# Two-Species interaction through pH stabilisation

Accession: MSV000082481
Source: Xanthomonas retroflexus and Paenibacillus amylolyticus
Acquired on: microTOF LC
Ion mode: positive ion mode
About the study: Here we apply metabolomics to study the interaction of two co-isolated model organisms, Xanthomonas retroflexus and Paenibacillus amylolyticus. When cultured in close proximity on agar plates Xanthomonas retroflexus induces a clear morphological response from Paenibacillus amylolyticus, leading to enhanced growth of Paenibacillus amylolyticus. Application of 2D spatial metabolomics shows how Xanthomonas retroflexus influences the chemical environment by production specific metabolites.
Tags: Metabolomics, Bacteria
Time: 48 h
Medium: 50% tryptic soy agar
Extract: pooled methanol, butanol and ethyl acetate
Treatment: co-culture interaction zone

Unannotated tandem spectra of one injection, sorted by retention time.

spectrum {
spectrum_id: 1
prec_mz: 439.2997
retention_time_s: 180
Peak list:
	[229.1587,100]
	[326.2091,58]
	[211.1481,20]
	[230.1610,17]
	[183.1541,15]
	[327.2117,11]
}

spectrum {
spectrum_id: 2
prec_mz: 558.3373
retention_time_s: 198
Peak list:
	[263.1433,100]
	[360.1942,65]
	[264.1455,16]
	[361.1968,14]
}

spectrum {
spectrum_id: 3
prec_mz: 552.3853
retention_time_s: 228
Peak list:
	[229.1587,100]
	[211.1488,45]
	[183.1531,19]
	[230.1602,13]
	[120.0827,7]
	[306.2213,5]
}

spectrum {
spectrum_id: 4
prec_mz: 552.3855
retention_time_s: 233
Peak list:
	[229.1590,100]
	[211.1483,46]
	[183.1539,29]
	[230.1615,17]
	[306.2216,6]
	[324.2311,6]
	[212.1503,5]
}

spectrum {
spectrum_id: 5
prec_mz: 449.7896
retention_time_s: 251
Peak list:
	[430.2571,100]
	[413.2287,33]
	[214.1337,27]
	[431.2596,22]
	[197.1074,21]
	[169.1112,19]
	[183.1546,14]
	[441.2278,12]
	[155.0885,10]
	[142.1015,10]
	[217.1378,9]
	[231.1724,8]
	[311.1870,7]
	[414.2327,7]
}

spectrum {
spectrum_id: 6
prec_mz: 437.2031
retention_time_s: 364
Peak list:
	[297.2439,100]
	[266.2508,24]
	[303.1216,24]
	[298.2471,17]
}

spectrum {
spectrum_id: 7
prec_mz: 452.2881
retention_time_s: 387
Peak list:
	[311.2612,100]
	[312.2649,21]
	[280.2680,19]
}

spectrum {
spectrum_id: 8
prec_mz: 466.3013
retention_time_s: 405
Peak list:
	[325.2763,100]
	[326.2783,22]
	[294.2800,13]
	[327.2806,5]
}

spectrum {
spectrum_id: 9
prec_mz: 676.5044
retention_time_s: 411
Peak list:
	[535.4716,100]
	[536.4788,38]
	[537.4849,11]
	[311.2578,9]
	[237.2284,9]
	[299.2574,8]
	[268.2680,8]
	[280.2664,7]
	[538.4946,5]
}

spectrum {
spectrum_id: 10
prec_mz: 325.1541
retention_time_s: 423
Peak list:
	[167.0895,100]
	[195.0837,83]
	[205.0701,71]
	[223.0777,52]
	[178.0804,39]
	[179.0889,33]
	[177.0739,32]
	[233.0640,24]
	[196.0864,17]
	[165.0737,13]
	[194.0770,13]
	[224.0838,11]
	[152.0669,10]
	[176.0646,9]
}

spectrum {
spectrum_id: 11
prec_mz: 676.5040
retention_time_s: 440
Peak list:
	[535.4710,100]
	[536.4755,38]
	[537.4808,13]
	[268.2673,12]
	[237.2235,9]
	[299.2593,8]
	[311.2563,8]
	[280.2681,7]
	[109.1060,5]
	[95.0884,5]
	[538.4847,4]
}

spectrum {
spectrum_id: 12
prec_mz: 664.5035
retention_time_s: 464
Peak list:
	[523.4730,100]
	[524.4746,37]
	[521.4574,15]
	[268.2664,15]
	[299.2629,9]
	[525.4764,7]
	[522.4619,6]
	[95.0880,4]
	[225.2236,4]
}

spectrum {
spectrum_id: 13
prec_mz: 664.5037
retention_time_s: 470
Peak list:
	[523.4728,100]
	[524.4743,34]
	[268.2678,12]
	[299.2614,12]
	[521.4572,9]
	[525.4741,5]
	[522.4614,4]
}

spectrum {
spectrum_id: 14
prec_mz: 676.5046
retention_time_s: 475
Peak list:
	[535.4716,100]
	[536.4771,35]
	[537.4821,13]
	[237.2263,7]
	[299.2601,7]
	[268.2680,6]
	[280.2709,6]
	[311.2587,6]
	[219.2170,4]
}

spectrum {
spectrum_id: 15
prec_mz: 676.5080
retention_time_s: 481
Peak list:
	[535.4730,100]
	[536.4794,35]
	[537.4861,14]
	[299.2621,9]
	[237.2265,8]
	[219.2138,7]
	[268.2696,5]
	[311.2619,5]
	[280.2632,5]
}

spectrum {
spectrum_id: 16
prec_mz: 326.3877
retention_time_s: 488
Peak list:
	[186.2267,100]
	[187.2286,20]
	[184.2101,11]
}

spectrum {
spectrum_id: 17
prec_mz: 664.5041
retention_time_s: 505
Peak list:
	[523.4725,100]
	[524.4760,31]
	[299.2627,12]
	[268.2695,11]
	[521.4548,7]
	[525.4767,5]
}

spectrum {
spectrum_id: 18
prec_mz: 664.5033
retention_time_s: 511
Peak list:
	[523.4731,100]
	[524.4744,38]
	[268.2673,11]
	[299.2606,11]
	[521.4583,9]
	[525.4768,7]
	[207.2152,5]
}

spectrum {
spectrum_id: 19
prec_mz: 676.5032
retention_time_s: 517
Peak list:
	[535.4716,100]
	[536.4778,35]
	[537.4828,19]
	[237.2264,9]
	[268.2675,8]
	[280.2668,7]
	[299.2607,5]
	[311.2619,4]
	[219.2170,4]
}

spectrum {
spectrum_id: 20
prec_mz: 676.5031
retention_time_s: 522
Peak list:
	[535.4716,100]
	[536.4756,37]
	[537.4833,19]
	[268.2680,8]
	[237.2241,7]
	[311.2629,6]
	[299.2605,5]
	[538.4877,5]
}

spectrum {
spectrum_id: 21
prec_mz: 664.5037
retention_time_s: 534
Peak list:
	[523.4732,100]
	[524.4748,39]
	[268.2672,12]
	[299.2617,10]
	[525.4754,5]
	[521.4570,5]
	[109.1069,4]
}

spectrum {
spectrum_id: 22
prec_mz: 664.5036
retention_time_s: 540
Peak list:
	[523.4727,100]
	[524.4748,37]
	[268.2672,12]
	[299.2593,9]
	[525.4778,7]
	[207.2155,4]
}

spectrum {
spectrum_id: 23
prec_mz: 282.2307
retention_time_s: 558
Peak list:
	[134.1017,100]
	[211.1392,28]
	[210.1332,24]
	[135.1065,9]
	[170.1035,5]
	[212.1424,5]
}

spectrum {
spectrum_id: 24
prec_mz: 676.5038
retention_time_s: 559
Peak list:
	[535.4727,100]
	[536.4773,28]
	[537.4825,17]
	[299.2597,8]
	[237.2223,7]
	[280.2651,6]
	[268.2695,5]
	[538.4911,5]
}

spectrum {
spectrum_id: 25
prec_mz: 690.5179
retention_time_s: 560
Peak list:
	[549.4874,100]
	[550.4903,38]
	[547.4702,28]
	[551.4971,20]
	[548.4732,15]
	[294.2874,9]
	[237.2239,9]
	[299.2616,8]
	[552.4996,8]
	[268.2661,7]
	[523.4669,7]
	[311.2555,6]
	[219.2142,6]
	[280.2635,6]
}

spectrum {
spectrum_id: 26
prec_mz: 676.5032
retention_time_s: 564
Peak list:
	[535.4717,100]
	[536.4769,37]
	[537.4857,20]
	[237.2246,8]
	[299.2599,7]
	[268.2666,7]
	[280.2663,6]
	[219.2141,6]
	[311.2605,5]
	[538.4922,4]
}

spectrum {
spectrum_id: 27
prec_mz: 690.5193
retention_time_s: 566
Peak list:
	[549.4880,100]
	[550.4901,44]
	[547.4717,43]
	[551.5024,19]
	[548.4744,15]
	[237.2248,11]
	[294.2803,9]
	[95.0898,9]
	[251.2423,8]
	[299.2595,7]
	[552.5057,7]
	[280.2660,7]
	[184.0782,7]
	[311.2657,6]
}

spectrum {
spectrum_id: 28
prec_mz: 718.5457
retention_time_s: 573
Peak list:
	[184.0784,100]
	[195.0074,28]
	[575.5002,24]
	[547.4664,17]
	[576.5089,12]
	[237.2288,7]
	[523.4702,7]
	[548.4806,7]
	[185.0783,6]
	[577.5099,5]
}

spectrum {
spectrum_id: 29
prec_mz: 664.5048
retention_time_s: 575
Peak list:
	[523.4718,100]
	[524.4731,37]
	[268.2667,11]
	[299.2597,8]
	[525.4751,6]
}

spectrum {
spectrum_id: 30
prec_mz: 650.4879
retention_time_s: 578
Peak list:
	[509.4562,100]
	[510.4612,34]
	[507.4410,33]
	[508.4384,15]
	[511.4641,8]
	[299.2596,7]
	[285.2454,6]
	[268.2674,6]
	[254.2556,5]
}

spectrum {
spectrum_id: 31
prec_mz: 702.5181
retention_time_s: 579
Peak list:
	[561.4897,100]
	[562.4957,33]
	[563.4993,22]
	[237.2242,14]
	[195.0092,13]
	[294.2819,8]
	[135.1215,7]
	[121.1050,6]
	[311.2648,6]
	[251.2413,6]
	[109.1068,6]
	[325.2710,5]
	[280.2708,5]
}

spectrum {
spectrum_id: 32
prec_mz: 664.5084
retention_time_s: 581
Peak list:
	[523.4738,100]
	[524.4744,37]
	[268.2671,11]
	[299.2604,10]
	[525.4789,6]
	[225.2250,4]
}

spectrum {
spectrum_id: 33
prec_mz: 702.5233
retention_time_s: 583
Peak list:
	[561.4875,100]
	[562.4902,38]
	[311.2562,13]
	[195.0067,13]
	[237.2231,12]
	[563.4960,11]
	[184.0768,8]
	[135.1202,7]
	[280.2690,6]
	[251.2411,5]
	[535.4678,5]
	[509.4608,5]
	[294.2789,5]
}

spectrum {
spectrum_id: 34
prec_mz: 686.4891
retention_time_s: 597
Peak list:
	[547.4725,100]
	[549.4868,76]
	[548.4766,29]
	[523.4698,21]
	[280.2668,20]
	[545.4542,18]
	[237.2234,15]
	[164.0129,14]
	[95.0890,10]
	[219.2154,9]
	[311.2565,9]
	[643.4280,8]
	[524.4728,7]
	[546.4532,7]
}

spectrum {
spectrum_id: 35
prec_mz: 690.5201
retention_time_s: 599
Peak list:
	[549.4869,100]
	[550.4897,38]
	[547.4711,35]
	[551.4991,17]
	[548.4711,13]
	[237.2241,9]
	[311.2611,8]
	[251.2400,6]
	[219.2147,5]
	[299.2611,5]
	[325.2777,5]
	[95.0891,5]
	[268.2697,5]
	[294.2821,4]
}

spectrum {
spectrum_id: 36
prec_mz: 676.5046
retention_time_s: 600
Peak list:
	[535.4704,100]
	[536.4752,42]
	[537.4847,28]
	[237.2247,11]
	[299.2611,8]
	[268.2689,7]
	[533.4560,7]
	[538.4857,6]
	[311.2603,5]
	[280.2684,5]
}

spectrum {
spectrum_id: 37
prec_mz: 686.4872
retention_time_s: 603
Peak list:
	[547.4707,100]
	[549.4869,83]
	[548.4728,21]
	[237.2240,18]
	[523.4676,13]
	[280.2645,10]
	[311.2590,10]
	[550.4914,10]
	[545.4524,10]
	[219.2137,8]
	[524.4683,7]
	[121.1076,7]
	[95.0891,7]
	[164.0132,7]
}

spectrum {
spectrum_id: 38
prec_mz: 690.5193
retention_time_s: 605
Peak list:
	[549.4896,100]
	[550.4913,40]
	[547.4721,28]
	[551.4995,16]
	[548.4801,11]
	[237.2254,9]
	[251.2418,8]
	[299.2592,6]
	[280.2693,5]
	[294.2836,5]
	[95.0903,4]
	[268.2672,4]
	[552.5065,4]
}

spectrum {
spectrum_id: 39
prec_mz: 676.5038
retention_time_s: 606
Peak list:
	[535.4723,100]
	[536.4779,35]
	[537.4853,32]
	[237.2243,12]
	[533.4562,11]
	[268.2676,9]
	[538.4910,7]
	[311.2590,7]
	[299.2590,7]
	[280.2679,7]
	[534.4627,5]
	[109.1068,5]
	[95.0900,4]
}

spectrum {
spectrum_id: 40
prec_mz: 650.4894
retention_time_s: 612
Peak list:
	[509.4548,100]
	[507.4408,48]
	[510.4594,30]
	[508.4441,19]
	[268.2679,10]
	[211.2111,9]
	[254.2533,9]
	[299.2583,9]
	[109.1071,7]
	[285.2418,7]
	[511.4655,6]
}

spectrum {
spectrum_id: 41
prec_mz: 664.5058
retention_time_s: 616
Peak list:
	[523.4728,100]
	[524.4745,31]
	[268.2671,11]
	[299.2601,9]
	[525.4768,6]
}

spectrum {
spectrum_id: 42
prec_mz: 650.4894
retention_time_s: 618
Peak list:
	[509.4561,100]
	[507.4401,39]
	[510.4585,31]
	[508.4408,19]
	[268.2681,13]
	[511.4651,11]
	[285.2483,9]
	[254.2531,7]
	[211.2081,7]
	[299.2601,7]
}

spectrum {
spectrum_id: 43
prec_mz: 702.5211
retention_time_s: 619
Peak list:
	[561.4879,100]
	[562.4902,46]
	[563.4990,31]
	[237.2250,16]
	[325.2781,12]
	[195.0054,12]
	[219.2162,9]
	[564.5023,9]
	[251.2383,7]
	[109.1067,7]
	[238.2287,6]
	[121.1068,6]
	[135.1219,6]
	[294.2799,6]
}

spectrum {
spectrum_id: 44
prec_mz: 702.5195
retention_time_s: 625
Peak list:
	[561.4899,100]
	[562.4911,39]
	[563.4971,23]
	[237.2258,15]
	[325.2803,10]
	[294.2820,10]
	[121.1062,8]
	[195.0076,7]
	[311.2615,7]
	[564.5043,7]
	[251.2404,6]
	[233.2328,5]
	[135.1213,4]
}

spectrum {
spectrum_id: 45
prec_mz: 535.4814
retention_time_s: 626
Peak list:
	[361.1951,100]
	[495.3017,45]
	[417.2578,36]
	[305.1343,25]
	[362.1984,22]
	[496.3044,13]
	[418.2603,12]
	[249.0728,9]
	[306.1369,5]
	[363.2033,5]
}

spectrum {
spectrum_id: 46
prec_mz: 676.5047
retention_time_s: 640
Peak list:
	[535.4714,100]
	[536.4756,36]
	[537.4832,24]
	[533.4536,14]
	[237.2250,8]
	[268.2667,8]
	[538.4902,7]
	[299.2595,6]
	[311.2625,6]
	[280.2658,6]
	[534.4593,5]
	[219.2143,4]
	[135.1214,4]
}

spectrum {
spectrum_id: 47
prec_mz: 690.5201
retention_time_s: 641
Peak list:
	[549.4873,100]
	[550.4890,42]
	[547.4714,19]
	[551.4963,15]
	[548.4742,7]
	[237.2237,6]
	[299.2606,6]
	[251.2405,6]
	[268.2674,6]
	[552.5049,6]
	[294.2824,5]
	[95.0885,4]
}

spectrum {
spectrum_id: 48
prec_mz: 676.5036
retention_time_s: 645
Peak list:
	[535.4714,100]
	[536.4757,37]
	[537.4833,23]
	[237.2252,9]
	[533.4568,9]
	[268.2662,8]
	[299.2599,7]
	[280.2664,6]
	[538.4917,6]
	[311.2612,6]
	[219.2145,5]
	[534.4604,5]
}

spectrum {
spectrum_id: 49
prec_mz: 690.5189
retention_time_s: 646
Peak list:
	[549.4872,100]
	[550.4880,42]
	[547.4706,16]
	[551.4973,15]
	[294.2816,6]
	[251.2396,5]
	[548.4745,5]
	[268.2684,5]
	[237.2240,5]
	[311.2614,5]
	[299.2609,4]
}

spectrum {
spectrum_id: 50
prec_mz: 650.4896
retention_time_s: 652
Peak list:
	[509.4554,100]
	[510.4588,33]
	[507.4408,13]
	[211.2109,12]
	[268.2678,11]
	[285.2469,10]
	[254.2515,9]
	[299.2612,8]
	[511.4676,6]
	[508.4393,4]
}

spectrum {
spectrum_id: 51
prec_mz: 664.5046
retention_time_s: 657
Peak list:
	[523.4721,100]
	[524.4747,33]
	[521.4565,19]
	[268.2666,11]
	[299.2604,10]
	[522.4592,10]
	[525.4781,5]
	[225.2263,5]
}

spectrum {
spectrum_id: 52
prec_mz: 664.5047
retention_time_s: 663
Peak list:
	[523.4714,100]
	[524.4740,35]
	[521.4572,26]
	[268.2676,12]
	[522.4589,10]
	[299.2606,10]
	[525.4774,5]
}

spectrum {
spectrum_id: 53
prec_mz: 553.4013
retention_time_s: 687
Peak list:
	[313.1827,100]
	[314.1857,15]
	[263.2025,5]
	[315.1814,5]
	[312.1748,5]
}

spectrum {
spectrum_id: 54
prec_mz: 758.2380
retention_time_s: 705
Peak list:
	[299.0645,100]
	[359.0284,59]
	[355.0705,56]
	[225.0469,40]
	[281.0538,38]
	[239.0984,30]
	[415.0367,29]
	[300.0649,25]
	[167.0596,23]
	[360.0292,22]
	[223.0699,20]
	[149.0483,19]
	[341.0193,18]
	[285.0131,17]
}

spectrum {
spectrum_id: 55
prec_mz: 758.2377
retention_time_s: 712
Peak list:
	[299.0658,100]
	[359.0298,64]
	[355.0700,40]
	[281.0538,37]
	[239.0987,35]
	[225.0494,31]
	[300.0651,27]
	[341.0209,25]
	[415.0352,24]
	[285.0137,23]
	[167.0601,21]
	[356.0686,18]
	[360.0288,17]
	[149.0511,17]
}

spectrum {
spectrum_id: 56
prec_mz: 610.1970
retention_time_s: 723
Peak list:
	[355.0704,100]
	[239.0975,67]
	[285.0108,66]
	[299.0655,56]
	[356.0713,38]
	[167.0595,35]
	[281.0532,23]
	[149.0497,21]
	[418.9944,20]
	[267.0026,19]
	[221.0891,19]
	[300.0651,19]
	[286.0096,15]
	[400.9840,15]
}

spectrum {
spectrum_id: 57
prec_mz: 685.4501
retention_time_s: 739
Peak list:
	[496.2687,100]
}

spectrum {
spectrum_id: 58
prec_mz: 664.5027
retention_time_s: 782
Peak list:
	[523.4742,100]
	[524.4764,45]
	[521.4593,39]
	[268.2675,20]
	[522.4645,16]
	[299.2627,12]
	[225.2267,8]
	[95.0905,7]
	[525.4819,7]
	[207.2146,6]
	[300.2710,5]
}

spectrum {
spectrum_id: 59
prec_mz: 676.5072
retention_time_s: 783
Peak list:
	[535.4732,100]
	[536.4778,37]
	[537.4841,15]
	[299.2618,9]
	[237.2254,9]
	[268.2691,8]
	[280.2675,6]
	[135.1215,6]
	[533.4591,6]
	[311.2610,5]
	[538.4870,5]
	[109.1061,4]
	[219.2155,4]
}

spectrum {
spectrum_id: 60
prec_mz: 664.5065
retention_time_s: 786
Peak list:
	[523.4725,100]
	[524.4742,36]
	[521.4555,27]
	[268.2676,14]
	[522.4579,11]
	[299.2609,10]
	[525.4788,7]
	[207.2143,4]
}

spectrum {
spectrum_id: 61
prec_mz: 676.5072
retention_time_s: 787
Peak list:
	[535.4707,100]
	[536.4749,34]
	[537.4817,21]
	[237.2243,12]
	[268.2676,8]
	[280.2666,5]
	[299.2599,4]
	[311.2592,4]
}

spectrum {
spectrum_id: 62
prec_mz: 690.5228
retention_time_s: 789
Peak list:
	[549.4866,100]
	[550.4896,47]
	[551.5001,29]
	[547.4660,14]
	[524.4740,10]
	[237.2250,9]
	[251.2395,9]
	[164.0159,8]
	[546.4570,7]
	[294.2825,6]
	[548.4699,6]
	[552.5052,6]
	[523.4712,5]
	[299.2581,5]
}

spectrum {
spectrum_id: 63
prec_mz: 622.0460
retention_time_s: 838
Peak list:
	[622.0439,100]
	[540.0171,18]
	[558.0297,6]
	[477.9987,6]
	[393.9803,5]
	[476.0050,3]
	[455.9971,3]
	[331.9647,3]
	[289.9532,3]
	[351.9693,2]
	[415.9846,2]
	[413.9873,2]
	[541.0176,2]
	[457.9949,1]
}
